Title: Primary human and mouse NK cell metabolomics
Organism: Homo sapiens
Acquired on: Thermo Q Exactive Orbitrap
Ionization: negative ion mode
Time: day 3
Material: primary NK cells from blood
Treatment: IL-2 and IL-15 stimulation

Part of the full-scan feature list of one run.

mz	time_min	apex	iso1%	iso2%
210.841	6.66	1.3e5	-	-
205.051	6.66	1.2e5	-	-
145.049	6.66	1.2e5	-	-
208.844	6.66	1.2e5	-	-
187.096	6.66	1.1e5	-	-
304.014	6.66	1.1e5	-	-
363.969	6.66	8.8e4	-	-
239.076	6.66	8.7e4	-	-
201.075	6.66	8.2e4	-	-
265.018	6.66	6.9e4	-	-
212.838	6.66	5.8e4	-	-
203.091	6.66	5.7e4	-	-
154.879	6.66	5.4e4	-	-
479.885	6.66	5.2e4	-	-
158.080	6.66	4.6e4	-	-
108.900	6.66	4.4e4	-	-
213.075	6.66	4.2e4	-	-
360.009	6.66	4.1e4	-	-
575.055	6.66	4.0e4	-	-
515.100	6.66	3.8e4	-	-
110.897	6.66	3.6e4	-	-
209.029	6.66	3.4e4	-	-
368.123	6.66	2.8e4	-	-
178.053	6.66	2.5e4	-	-
198.076	6.66	2.2e4	-	-
233.101	6.66	2.0e4	-	-
80.964	6.72	2.0e5	-	-
157.049	6.72	1.4e5	-	-
217.017	6.72	1.2e5	-	-
142.049	6.72	1.1e5	-	-
159.064	6.72	1.1e5	-	-
134.863	6.72	9.2e4	-	-
277.049	6.72	8.9e4	-	-
135.893	6.72	7.7e4	-	-
102.018	6.72	5.9e4	-	-
185.080	6.72	5.7e4	-	-
136.861	6.72	4.6e4	-	-
88.002	6.72	4.6e4	-	-
144.065	6.72	3.9e4	-	-
323.020	6.72	3.5e4	-	-
137.023	6.72	2.8e4	-	-
137.890	6.72	2.7e4	-	-
295.005	6.77	1.0e5	-	-
215.017	6.77	9.9e4	-	-
215.011	6.77	9.4e4	-	-
808.114	6.77	7.6e4	-	-
280.019	6.77	7.3e4	-	-
239.021	6.77	6.1e4	-	-
236.029	6.77	6.0e4	-	-
426.064	6.77	3.3e4	-	-
403.553	6.82	1.9e5	-	-
112.039	6.82	1.3e5	-	-
427.123	6.82	5.5e4	-	-
158.043	6.82	3.6e4	-	-
307.083	6.87	1.7e5	-	-
295.100	6.87	1.5e5	-	-
172.060	6.87	1.2e5	-	-
202.070	6.87	1.1e5	-	-
430.154	6.87	1.1e5	-	-
244.042	6.87	1.0e5	-	-
545.184	6.87	9.3e4	-	-
390.141	6.87	8.6e4	-	-
232.081	6.87	7.5e4	-	-
184.060	6.87	7.1e4	-	-
112.984	6.87	7.1e4	-	-
182.041	6.87	6.7e4	-	-
166.060	6.87	6.7e4	-	-
228.063	6.87	6.5e4	-	-
140.031	6.87	5.8e4	-	-
127.019	6.87	4.8e4	-	-
166.992	6.87	3.6e4	-	-
74.989	6.87	3.0e4	-	-
438.139	6.93	1.7e5	-	-
463.090	6.93	1.3e5	-	-
365.148	6.93	9.7e4	-	-
544.153	6.93	9.1e4	-	-
141.015	6.93	8.0e4	-	-
177.039	6.93	7.1e4	-	-
258.046	6.93	6.8e4	-	-
146.044	6.93	4.4e4	-	-
210.079	6.93	3.2e4	-	-
194.041	6.93	2.5e4	-	-
401.073	6.98	2.1e5	-	-
108.055	6.98	1.3e5	-	-
118.039	6.98	1.1e5	-	-
93.044	6.98	1.1e5	-	-
228.988	6.98	1.0e5	-	-
217.118	6.98	9.8e4	-	-
248.064	6.98	8.6e4	-	-
367.045	6.98	7.0e4	-	-
118.979	6.98	6.1e4	-	-
261.058	6.98	6.0e4	-	-
227.991	6.98	5.8e4	-	-
201.036	6.98	4.8e4	-	-
437.143	6.98	4.4e4	-	-
120.995	6.98	4.2e4	-	-
220.145	6.98	3.6e4	-	-
433.145	6.98	3.0e4	-	-
103.997	6.98	2.6e4	-	-
99.007	7.03	1.8e5	-	-
445.080	7.03	1.6e5	-	-
192.987	7.03	1.4e5	-	-
102.026	7.03	1.4e5	-	-
385.114	7.03	1.3e5	-	-
154.050	7.03	1.1e5	-	-
153.015	7.03	1.0e5	-	-
91.776	7.03	9.9e4	-	-
269.086	7.03	8.5e4	-	-
227.091	7.03	7.2e4	-	-
159.028	7.03	5.7e4	-	-
247.092	7.03	5.6e4	-	-
148.989	7.03	4.7e4	-	-
462.094	7.03	3.7e4	-	-
130.049	7.08	2.1e5	-	-
282.064	7.08	2.0e5	-	-
226.047	7.08	1.7e5	-	-
152.994	7.08	1.3e5	-	-
302.099	7.08	1.3e5	-	-
265.146	7.08	1.3e5	-	-
436.156	7.08	1.3e5	-	-
99.043	7.08	1.2e5	-	-
115.038	7.08	1.1e5	-	-
189.075	7.08	1.1e5	-	-
116.034	7.08	1.1e5	-	-
301.023	7.08	1.0e5	-	-
346.125	7.08	9.3e4	-	-
299.098	7.08	8.4e4	-	-
417.185	7.08	5.6e4	-	-
175.059	7.08	5.5e4	-	-
418.145	7.08	4.8e4	-	-
73.028	7.14	2.0e5	-	-
97.028	7.14	1.9e5	-	-
278.980	7.14	1.6e5	-	-
72.991	7.14	1.5e5	-	-
81.951	7.14	1.1e5	-	-
215.054	7.14	9.2e4	-	-
331.070	7.14	8.9e4	-	-
78.957	7.14	6.9e4	-	-
187.059	7.14	6.6e4	-	-
181.026	7.14	4.4e4	-	-
223.027	7.14	4.2e4	-	-
81.033	7.14	4.0e4	-	-
382.046	7.19	1.9e5	-	-
88.043	7.19	1.3e5	-	-
166.016	7.19	1.1e5	-	-
183.966	7.19	3.1e4	-	-
402.162	7.23	2.1e5	-	-
396.003	7.23	1.7e5	-	-
494.164	7.23	1.6e5	-	-
543.012	7.23	1.4e5	-	-
175.023	7.23	1.3e5	-	-
231.097	7.23	1.0e5	-	-
239.063	7.23	8.4e4	-	-
105.018	7.23	7.8e4	-	-
286.976	7.23	7.6e4	-	-
141.018	7.23	5.8e4	-	-
474.106	7.23	5.7e4	-	-
126.903	7.23	4.7e4	-	-
433.035	7.23	4.7e4	-	-
205.070	7.23	3.7e4	-	-
145.078	7.29	1.8e5	-	-
438.113	7.29	1.6e5	-	-
270.075	7.29	1.5e5	-	-
187.071	7.29	9.2e4	-	-
454.109	7.29	8.8e4	-	-
110.023	7.29	8.6e4	-	-
356.049	7.29	6.6e4	-	-
84.044	7.34	2.2e5	-	-
394.150	7.34	1.6e5	-	-
128.028	7.34	1.1e5	-	-
454.090	7.34	9.4e4	-	-
503.143	7.34	6.1e4	-	-
191.054	7.34	4.9e4	-	-
607.224	7.39	1.6e5	-	-
493.118	7.39	1.4e5	44	-
493.049	7.39	1.1e5	-	-
106.016	7.39	1.0e5	-	-
162.956	7.39	9.3e4	-	-
150.077	7.39	9.2e4	-	-
201.018	7.39	8.6e4	-	-
315.098	7.39	8.1e4	-	-
471.067	7.39	7.9e4	-	-
664.113	7.39	7.6e4	-	-
168.014	7.39	7.3e4	-	-
183.016	7.39	6.6e4	-	-
329.076	7.39	6.5e4	-	-
465.136	7.39	5.0e4	-	-
151.038	7.39	4.3e4	-	-
649.211	7.44	2.1e5	-	-
145.079	7.44	1.9e5	-	-
329.085	7.44	1.9e5	-	-
627.217	7.44	1.8e5	36	-
115.919	7.44	1.6e5	-	-
99.055	7.44	1.5e5	-	-
142.036	7.44	1.5e5	-	-
145.085	7.44	1.2e5	-	-
643.193	7.44	1.1e5	-	-
524.197	7.44	1.1e5	-	-
86.023	7.44	8.4e4	-	-
96.007	7.44	7.7e4	-	-
